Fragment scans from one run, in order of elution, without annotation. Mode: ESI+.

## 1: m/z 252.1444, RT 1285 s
69.0345; 2 / 77.0676; 2 / 98.9850; 50 / 101.9862; 2 / 104.1079; 37 / 132.1024; 4 /
162.8377; 2 / 219.1997; 2 / 252.1450; 100

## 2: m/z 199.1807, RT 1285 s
69.0710; 18 / 74.0975; 100 / 100.0766; 31 / 111.1174; 18 / 199.1815; 65

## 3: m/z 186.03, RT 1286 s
83.0868; 10 / 88.0225; 98 / 124.9383; 7 / 130.9389; 7 / 163.0186; 92 / 181.0294; 100

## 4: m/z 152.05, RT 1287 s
58.0663; 16 / 59.0741; 20 / 85.9380; 1 / 124.8783; 1 / 136.0507; 1 / 152.0479; 100

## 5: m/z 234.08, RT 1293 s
50.0330; 5 / 88.0223; 7 / 93.8600; 6 / 112.0739; 11 / 124.9092; 6 / 128.9544; 47 /
144.9936; 75 / 149.0602; 9 / 205.1232; 8 / 234.0768; 100

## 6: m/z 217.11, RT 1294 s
106.0336; 7 / 111.0451; 27 / 155.0708; 47 / 173.0818; 56 / 217.1068; 100

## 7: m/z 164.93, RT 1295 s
56.0507; 4 / 62.9828; 19 / 68.0993; 3 / 102.0557; 24 / 119.0197; 20 / 124.0250; 5 /
142.0355; 64 / 160.0462; 11 / 164.9309; 100

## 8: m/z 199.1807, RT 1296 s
69.0709; 12 / 74.0975; 100 / 100.0766; 25 / 111.1176; 20 / 199.1814; 70

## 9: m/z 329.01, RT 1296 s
98.9850; 100 / 174.9928; 33 / 176.9901; 15 / 252.9977; 11

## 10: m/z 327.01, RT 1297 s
98.9850; 100 / 174.9928; 44 / 251.0006; 13

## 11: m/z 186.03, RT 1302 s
83.0863; 9 / 88.0225; 100 / 128.9540; 9 / 130.9398; 5 / 163.0188; 90 / 181.0294; 81

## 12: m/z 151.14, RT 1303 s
58.0662; 18 / 59.0741; 25 / 87.1005; 7 / 88.1068; 100 / 89.0609; 5 / 89.1102; 5 /
134.1120; 67 / 135.1151; 4 / 151.1385; 12

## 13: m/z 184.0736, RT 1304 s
60.0819; 7 / 86.0974; 25 / 125.0005; 13 / 184.0742; 100

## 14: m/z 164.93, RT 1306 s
62.9828; 16 / 76.0176; 4 / 101.0092; 5 / 102.0558; 25 / 119.0196; 36 / 124.0250; 6 /
137.0301; 7 / 142.0355; 80 / 160.0465; 9 / 164.9309; 100

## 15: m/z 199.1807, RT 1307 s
69.0708; 13 / 74.0975; 100 / 100.0767; 31 / 111.1175; 17 / 199.1814; 63

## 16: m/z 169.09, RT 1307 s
88.0617; 24 / 109.0385; 23 / 109.0656; 30 / 111.0446; 100

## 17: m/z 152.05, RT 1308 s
58.0662; 6 / 59.0740; 8 / 87.1006; 5 / 88.1068; 100 / 89.1102; 10 / 134.1119; 54 /
135.1153; 9 / 152.0478; 41

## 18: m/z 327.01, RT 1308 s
98.9850; 100 / 174.9928; 45 / 251.0012; 14

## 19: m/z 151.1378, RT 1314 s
87.1005; 6 / 88.1068; 100 / 134.1119; 65 / 151.1385; 11

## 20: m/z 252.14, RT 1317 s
67.0800; 5 / 98.9850; 100 / 101.8869; 5 / 104.1078; 66 / 132.1027; 5 / 174.9931; 6 /
200.2431; 5

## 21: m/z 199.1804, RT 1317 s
69.0710; 16 / 74.0974; 100 / 100.0764; 30 / 111.1176; 23 / 175.9854; 6 / 199.1816; 65

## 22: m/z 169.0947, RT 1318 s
56.9280; 2 / 56.9376; 2 / 111.0448; 4 / 152.0688; 12 / 169.0954; 100

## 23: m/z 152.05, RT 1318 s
87.1006; 5 / 88.1068; 100 / 89.1100; 11 / 134.1119; 55 / 135.1155; 8 / 152.0480; 9

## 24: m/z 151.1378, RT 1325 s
87.1005; 6 / 88.1068; 100 / 134.1119; 63 / 151.1385; 10

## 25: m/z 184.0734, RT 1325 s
60.0818; 7 / 86.0973; 28 / 125.0004; 15 / 184.0740; 100

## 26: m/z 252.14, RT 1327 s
59.0501; 4 / 98.9849; 100 / 104.1078; 62

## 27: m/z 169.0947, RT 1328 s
52.2100; 2 / 69.6982; 2 / 119.7348; 2 / 125.3348; 3 / 152.0688; 14 / 153.7043; 3 /
169.0955; 100

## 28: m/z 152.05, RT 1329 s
87.1005; 5 / 88.1068; 100 / 89.1100; 10 / 134.1118; 53 / 135.1155; 8 / 152.0477; 12

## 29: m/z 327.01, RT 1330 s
98.9850; 100 / 174.9928; 45 / 251.0008; 17

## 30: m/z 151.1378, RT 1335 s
87.1005; 6 / 88.1068; 100 / 89.1100; 4 / 134.1119; 63 / 151.1384; 10

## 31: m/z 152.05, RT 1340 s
58.0663; 9 / 59.0741; 10 / 87.1004; 4 / 88.1068; 100 / 89.1100; 11 / 134.1118; 55 /
135.1156; 7 / 152.0478; 57

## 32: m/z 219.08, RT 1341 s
62.9827; 3 / 86.9938; 2 / 125.8769; 2 / 159.0511; 37 / 172.9523; 2 / 177.0622; 16 /
202.0564; 2 / 203.1437; 3 / 209.9389; 2 / 219.0834; 100

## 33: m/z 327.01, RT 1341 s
98.9849; 100 / 174.9926; 37 / 251.0007; 14

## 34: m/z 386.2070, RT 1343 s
175.1196; 100 / 212.0957; 41 / 219.0839; 5 / 386.2069; 37

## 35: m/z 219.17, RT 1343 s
62.9830; 7 / 83.0457; 5 / 86.9938; 9 / 159.0511; 100 / 177.0618; 47 / 203.1441; 5

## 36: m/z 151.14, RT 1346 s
58.0662; 6 / 59.0740; 10 / 87.1005; 5 / 88.1067; 100 / 89.1100; 5 / 134.1118; 66 /
151.1383; 11

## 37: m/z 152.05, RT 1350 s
58.0662; 15 / 59.0740; 23 / 88.1068; 73 / 89.1103; 8 / 134.1118; 37 / 135.1151; 7 /
152.0477; 100

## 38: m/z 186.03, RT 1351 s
83.0865; 7 / 88.0224; 97 / 111.0279; 4 / 142.0685; 5 / 163.0187; 100 / 181.0293; 88

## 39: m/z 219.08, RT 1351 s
62.9828; 7 / 86.9937; 2 / 159.0512; 34 / 177.0618; 15 / 202.0572; 1 / 203.1441; 1 /
219.0836; 100

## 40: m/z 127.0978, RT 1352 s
68.0505; 10 / 82.0661; 7 / 85.0769; 100 / 110.0719; 44 / 127.0984; 73

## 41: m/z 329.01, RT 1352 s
98.9849; 100 / 174.9926; 33 / 176.9896; 16 / 252.9981; 9

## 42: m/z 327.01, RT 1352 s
98.9850; 100 / 174.9928; 58 / 251.0011; 18

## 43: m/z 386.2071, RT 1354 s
175.1195; 100 / 212.0957; 51 / 386.2077; 38

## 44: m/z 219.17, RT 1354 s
62.9827; 13 / 86.9938; 5 / 159.0509; 100 / 177.0614; 43 / 203.1446; 4

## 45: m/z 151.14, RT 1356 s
58.0662; 17 / 59.0740; 22 / 87.1004; 5 / 88.1068; 100 / 134.1119; 68 / 151.1384; 17

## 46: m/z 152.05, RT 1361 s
58.0662; 18 / 59.0740; 23 / 88.1068; 37 / 89.1100; 5 / 134.1119; 21 / 135.1153; 4 /
152.0477; 100

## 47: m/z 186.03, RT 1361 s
83.0863; 7 / 88.0223; 100 / 130.9388; 4 / 163.0186; 92 / 181.0293; 95

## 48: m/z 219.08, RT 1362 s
62.9826; 3 / 86.9940; 1 / 133.1273; 2 / 159.0509; 36 / 172.9533; 2 / 177.0618; 14 /
205.1602; 2 / 219.0835; 100

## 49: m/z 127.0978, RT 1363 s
68.0504; 8 / 82.0662; 13 / 85.0769; 100 / 110.0720; 47 / 127.0984; 77

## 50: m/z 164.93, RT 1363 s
56.0505; 5 / 62.9829; 11 / 102.0558; 21 / 119.0193; 36 / 142.0355; 100 / 160.0463; 23 /
164.9307; 96

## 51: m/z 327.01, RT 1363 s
98.9850; 100 / 174.9927; 54 / 251.0008; 17

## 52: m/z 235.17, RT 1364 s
57.0710; 2 / 62.9827; 2 / 112.0732; 3 / 128.9542; 10 / 144.9934; 4 / 179.1070; 4 /
235.1698; 100

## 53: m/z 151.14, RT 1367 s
58.0663; 21 / 59.0741; 33 / 88.1068; 100 / 134.1119; 64 / 151.1383; 9

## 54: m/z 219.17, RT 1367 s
85.0294; 7 / 92.9633; 5 / 112.1462; 5 / 159.0511; 100 / 177.0616; 41 / 210.1277; 7

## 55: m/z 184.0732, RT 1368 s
60.0818; 7 / 86.0973; 27 / 125.0005; 15 / 184.0740; 100

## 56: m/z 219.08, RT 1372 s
58.9255; 2 / 62.9828; 2 / 91.0328; 3 / 144.9567; 2 / 159.0511; 30 / 172.9528; 4 /
177.0618; 11 / 191.8233; 2 / 219.0836; 100

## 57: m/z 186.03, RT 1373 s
83.0865; 9 / 88.0224; 100 / 104.9930; 5 / 124.9383; 4 / 130.9392; 5 / 142.0695; 6 /
163.0187; 83 / 181.0292; 92

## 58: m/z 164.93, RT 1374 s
56.0506; 5 / 62.9828; 9 / 102.0556; 9 / 119.0195; 31 / 120.8898; 4 / 137.0304; 5 /
142.0353; 71 / 143.0367; 4 / 160.0462; 7 / 164.9308; 100

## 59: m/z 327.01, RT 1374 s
98.9849; 100 / 174.9929; 38 / 251.0004; 11

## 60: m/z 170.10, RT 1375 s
72.0454; 44 / 83.0865; 11 / 89.0718; 100 / 92.0505; 4 / 170.0969; 97

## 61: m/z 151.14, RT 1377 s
58.0662; 33 / 59.0741; 43 / 88.1067; 100 / 89.0604; 5 / 134.1118; 63 / 151.1382; 14

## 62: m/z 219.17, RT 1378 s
68.9592; 8 / 159.0511; 100 / 172.9528; 16 / 177.0616; 37 / 195.9699; 12

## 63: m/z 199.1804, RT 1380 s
69.0710; 18 / 74.0974; 100 / 100.0764; 29 / 111.1173; 18 / 199.1814; 66

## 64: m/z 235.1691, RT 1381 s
57.0713; 8 / 64.8938; 7 / 71.9416; 8 / 128.9541; 40 / 144.9932; 10 / 163.1469; 9 /
235.1700; 100

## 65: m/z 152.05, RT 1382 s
58.0662; 17 / 59.0740; 23 / 88.1067; 21 / 89.1100; 2 / 134.1118; 12 / 152.0477; 100

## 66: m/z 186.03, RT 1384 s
83.0864; 7 / 88.0223; 96 / 128.9538; 4 / 142.0684; 4 / 163.0186; 85 / 181.0292; 100

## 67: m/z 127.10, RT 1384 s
82.0660; 30 / 83.0864; 5 / 85.0768; 100 / 110.0721; 49 / 127.0983; 69

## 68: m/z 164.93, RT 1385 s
62.9827; 12 / 101.0092; 4 / 102.0557; 14 / 119.0194; 30 / 120.0202; 4 / 137.0303; 5 /
141.9794; 3 / 142.0354; 67 / 160.0460; 7 / 164.9308; 100

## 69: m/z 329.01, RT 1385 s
98.9849; 100 / 174.9925; 27 / 176.9897; 17 / 252.9978; 5

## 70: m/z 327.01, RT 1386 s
98.9849; 100 / 174.9926; 53 / 251.0004; 19

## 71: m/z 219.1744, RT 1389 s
144.9276; 3 / 159.0510; 7 / 172.9529; 3 / 177.0619; 2 / 203.1441; 3 / 219.1749; 100

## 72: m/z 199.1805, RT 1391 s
69.0709; 15 / 74.0974; 100 / 100.0764; 27 / 111.1175; 20 / 175.9858; 6 / 199.1814; 70

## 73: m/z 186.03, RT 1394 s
83.0863; 9 / 88.0224; 100 / 128.9532; 4 / 163.0188; 97 / 181.0294; 95

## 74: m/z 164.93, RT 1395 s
62.9828; 19 / 101.0091; 3 / 102.0558; 11 / 119.0196; 22 / 137.0304; 4 / 142.0353; 78 /
160.0453; 16 / 164.9306; 100

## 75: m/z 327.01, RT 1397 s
98.9849; 100 / 174.9928; 44 / 251.0007; 14

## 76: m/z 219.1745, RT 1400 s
85.0291; 2 / 86.9934; 2 / 159.0511; 4 / 203.1439; 2 / 205.1590; 2 / 219.1750; 100

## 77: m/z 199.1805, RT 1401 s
69.0709; 21 / 74.0974; 100 / 100.0765; 35 / 111.1175; 20 / 199.1812; 69

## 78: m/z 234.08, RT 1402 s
88.0227; 7 / 112.0740; 10 / 128.9539; 69 / 144.9933; 77 / 234.0771; 100

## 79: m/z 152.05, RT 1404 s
58.0662; 18 / 59.0741; 22 / 88.1068; 12 / 134.1116; 7 / 152.0477; 100

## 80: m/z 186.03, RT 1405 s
69.0220; 4 / 83.0866; 10 / 88.0224; 95 / 130.9395; 5 / 163.0186; 94 / 181.0294; 100

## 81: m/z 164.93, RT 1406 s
62.9828; 15 / 66.9025; 3 / 102.0561; 4 / 119.0197; 32 / 137.0298; 5 / 142.0356; 74 /
160.0464; 14 / 164.9308; 100

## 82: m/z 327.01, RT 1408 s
98.9850; 100 / 174.9927; 54 / 251.0016; 14

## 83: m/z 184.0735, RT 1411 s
56.9481; 1 / 60.0819; 3 / 86.0974; 29 / 125.0007; 10 / 184.0740; 100

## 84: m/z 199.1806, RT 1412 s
69.0708; 17 / 74.0974; 100 / 100.0765; 29 / 111.1175; 24 / 175.9858; 6 / 199.1813; 64

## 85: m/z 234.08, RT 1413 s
61.9593; 8 / 71.0086; 8 / 112.0743; 40 / 128.9541; 88 / 144.9938; 90 / 234.0767; 100

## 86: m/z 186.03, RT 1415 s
83.0864; 4 / 88.0225; 100 / 128.9541; 7 / 130.9388; 4 / 163.0187; 85 / 181.0292; 73

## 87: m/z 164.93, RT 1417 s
62.9828; 18 / 67.9365; 3 / 102.0557; 13 / 119.0195; 22 / 142.0354; 60 / 160.0461; 12 /
164.9307; 100

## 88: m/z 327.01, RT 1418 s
98.9850; 100 / 174.9929; 43 / 251.0010; 16

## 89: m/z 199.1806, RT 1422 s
69.0709; 16 / 74.0974; 100 / 100.0765; 32 / 111.1175; 20 / 199.1815; 72

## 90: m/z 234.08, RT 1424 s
88.0224; 8 / 112.0739; 10 / 128.9541; 88 / 144.9931; 97 / 149.0601; 10 / 163.0885; 8 /
193.1316; 8 / 234.0767; 100

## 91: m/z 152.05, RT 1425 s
58.0662; 15 / 59.0740; 22 / 61.9020; 1 / 88.1067; 7 / 134.1117; 5 / 139.1019; 1 /
152.0478; 100

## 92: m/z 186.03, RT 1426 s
83.0864; 8 / 88.0223; 83 / 130.9386; 6 / 142.0686; 6 / 163.0186; 100 / 181.0290; 88

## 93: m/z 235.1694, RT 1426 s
57.0709; 12 / 59.9799; 6 / 64.0464; 7 / 72.8965; 7 / 88.9526; 8 / 111.0396; 8 /
121.1505; 9 / 128.9539; 54 / 233.0815; 9 / 235.1702; 100

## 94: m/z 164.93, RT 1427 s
62.9827; 18 / 70.0352; 3 / 102.0555; 5 / 119.0195; 23 / 121.8487; 3 / 124.0249; 4 /
137.0587; 3 / 142.0353; 71 / 160.0460; 12 / 164.9307; 100

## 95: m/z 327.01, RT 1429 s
98.9850; 100 / 174.9926; 43 / 251.0004; 16

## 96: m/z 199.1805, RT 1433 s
69.0710; 15 / 74.0974; 100 / 100.0764; 33 / 111.1176; 21 / 199.1812; 65

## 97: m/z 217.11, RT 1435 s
50.9934; 5 / 64.9130; 5 / 98.9847; 6 / 111.0448; 13 / 155.0702; 40 / 158.0818; 7 /
173.0813; 50 / 199.0971; 8 / 217.1070; 100

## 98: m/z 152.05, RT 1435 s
58.0662; 18 / 59.0740; 20 / 88.1067; 9 / 134.1115; 2 / 152.0477; 100

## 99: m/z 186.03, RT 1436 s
83.0864; 7 / 88.0224; 90 / 128.9541; 5 / 130.9390; 5 / 163.0188; 100 / 181.0294; 95

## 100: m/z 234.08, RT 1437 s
112.0738; 31 / 128.9541; 74 / 137.8370; 8 / 144.9934; 100 / 179.1058; 7 / 205.1233; 11 /
234.0760; 94

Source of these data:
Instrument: Q Exactive
Study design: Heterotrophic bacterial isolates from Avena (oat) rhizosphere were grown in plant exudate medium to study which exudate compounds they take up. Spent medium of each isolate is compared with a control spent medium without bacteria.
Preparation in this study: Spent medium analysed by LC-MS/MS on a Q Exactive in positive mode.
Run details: material: spent medium; treatment: no bacteria (control); method: Q Exactive, positive mode, LC-MS/MS; run type: medium control
Dataset: Avena isolates exudates uptake
Tags: Avena, isolates, exudates, uptake
Repository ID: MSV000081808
